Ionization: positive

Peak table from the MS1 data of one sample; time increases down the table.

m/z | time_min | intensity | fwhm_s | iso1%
553.261 | 5.13 | 4.7e1 | 4 | -
351.069 | 5.13 | 3.5e1 | 4 | -
393.203 | 5.14 | 1.1e2 | 3 | -
803.222 | 5.14 | 5.4e1 | 4 | -
424.122 | 5.14 | 3.5e1 | 4 | -
169.982 | 5.15 | 2.0e1 | 5 | -
158.968 | 5.16 | 1.1e2 | 31 | 9
128.958 | 5.16 | 5.6e1 | 4 | -
100.519 | 5.16 | 1.0e1 | 4 | -
655.193 | 5.17 | 5.0e1 | 5 | -
186.960 | 5.18 | 3.9e1 | 8 | -
336.195 | 5.18 | 5.1e1 | 5 | -
158.968 | 5.19 | 1.1e2 | 7 | -
550.245 | 5.19 | 9.6e1 | 5 | -
112.968 | 5.19 | 1.4e1 | 4 | -
552.236 | 5.22 | 3.3e1 | 3 | -
105.036 | 5.23 | 5.8e1 | 2 | -
817.296 | 5.23 | 2.4e1 | 4 | -
858.195 | 5.26 | 7.1e1 | 2 | -
862.239 | 5.26 | 5.3e1 | 3 | -
182.979 | 5.27 | 1.3e1 | 4 | -
1532.304 | 5.29 | 4.2e1 | 3 | -
110.020 | 5.29 | 1.3e1 | 15 | -
1024.202 | 5.29 | 1.2e1 | 3 | -
330.083 | 5.29 | 4.7e1 | 2 | -
523.254 | 5.29 | 3.6e1 | 2 | -
593.063 | 5.29 | 2.7e1 | 3 | -
1036.288 | 5.29 | 1.4e1 | 5 | -
757.216 | 5.30 | 1.1e2 | 3 | -
588.085 | 5.30 | 8.1e1 | 4 | -
301.081 | 5.33 | 7.2e1 | 4 | -
877.196 | 5.34 | 2.8e1 | 5 | -
558.080 | 5.34 | 2.3e1 | 3 | -
159.974 | 5.34 | 1.0e1 | 4 | -
128.959 | 5.34 | 5.3e1 | 5 | -
801.234 | 5.35 | 4.6e1 | 4 | -
186.968 | 5.35 | 3.0e1 | 3 | -
771.210 | 5.37 | 3.1e1 | 4 | -
114.976 | 5.37 | 1.7e1 | 6 | -
928.318 | 5.37 | 6.1e0 | 5 | -
111.984 | 5.39 | 2.3e1 | 5 | -
117.967 | 5.39 | 7.1e0 | 7 | -
835.277 | 5.40 | 8.4e1 | 3 | -
141.967 | 5.40 | 4.9e1 | 12 | -
365.214 | 5.40 | 3.0e1 | 4 | -
100.510 | 5.42 | 1.9e1 | 4 | -
155.005 | 5.42 | 1.2e1 | 6 | -
115.966 | 5.43 | 2.1e1 | 3 | -
479.162 | 5.43 | 1.9e1 | 6 | -
139.993 | 5.43 | 1.1e1 | 3 | -
128.954 | 5.44 | 6.9e1 | 7 | -
113.967 | 5.45 | 5.8e1 | 7 | -
186.971 | 5.45 | 4.5e1 | 5 | -
149.962 | 5.45 | 9.1e0 | 4 | -
812.154 | 5.45 | 5.9e0 | 3 | -
744.215 | 5.49 | 6.4e1 | 4 | -
114.075 | 5.49 | 7.1e0 | 4 | -
745.227 | 5.51 | 7.6e1 | 3 | -
128.961 | 5.51 | 5.6e1 | 4 | -
746.212 | 5.51 | 3.0e1 | 3 | -
111.988 | 5.51 | 2.1e1 | 3 | -
158.004 | 5.51 | 1.0e1 | 6 | -
754.273 | 5.52 | 1.1e2 | 4 | -
714.223 | 5.52 | 1.0e2 | 3 | -
186.959 | 5.52 | 3.5e1 | 5 | -
447.241 | 5.52 | 2.1e1 | 6 | -
743.133 | 5.52 | 1.7e1 | 4 | -
759.228 | 5.53 | 8.4e1 | 3 | -
735.346 | 5.53 | 1.6e1 | 5 | -
236.176 | 5.53 | 1.1e1 | 5 | -
110.020 | 5.56 | 2.2e1 | 6 | -
717.223 | 5.56 | 1.7e1 | 3 | -
715.213 | 5.56 | 7.2e1 | 6 | -
128.955 | 5.57 | 6.0e1 | 3 | -
112.966 | 5.58 | 1.7e1 | 7 | -
143.961 | 5.59 | 9.7e0 | 6 | -
667.181 | 5.60 | 9.1e0 | 5 | -
130.974 | 5.61 | 6.1e1 | 29 | -
112.017 | 5.61 | 2.5e1 | 3 | -
169.987 | 5.61 | 2.5e1 | 4 | -
720.256 | 5.63 | 7.5e1 | 5 | -
141.963 | 5.63 | 4.9e1 | 11 | -
492.123 | 5.64 | 1.8e1 | 3 | -
599.313 | 5.65 | 4.7e1 | 4 | -
654.183 | 5.66 | 1.2e1 | 3 | -
130.970 | 5.67 | 6.2e1 | 8 | -
100.509 | 5.67 | 1.4e1 | 12 | -
568.173 | 5.68 | 3.0e1 | 5 | -
711.209 | 5.71 | 7.4e1 | 4 | -
641.196 | 5.72 | 1.3e1 | 3 | -
114.974 | 5.73 | 1.4e1 | 3 | -
113.968 | 5.74 | 6.9e1 | 18 | -
115.969 | 5.74 | 2.3e1 | 10 | -
128.958 | 5.76 | 6.5e1 | 9 | -
154.982 | 5.76 | 9.9e0 | 4 | -
128.954 | 5.78 | 5.3e1 | 9 | -
149.956 | 5.78 | 9.8e0 | 4 | -
579.153 | 5.79 | 8.3e1 | 4 | -
130.972 | 5.80 | 6.2e1 | 14 | -
1123.863 | 5.80 | 1.2e1 | 5 | -
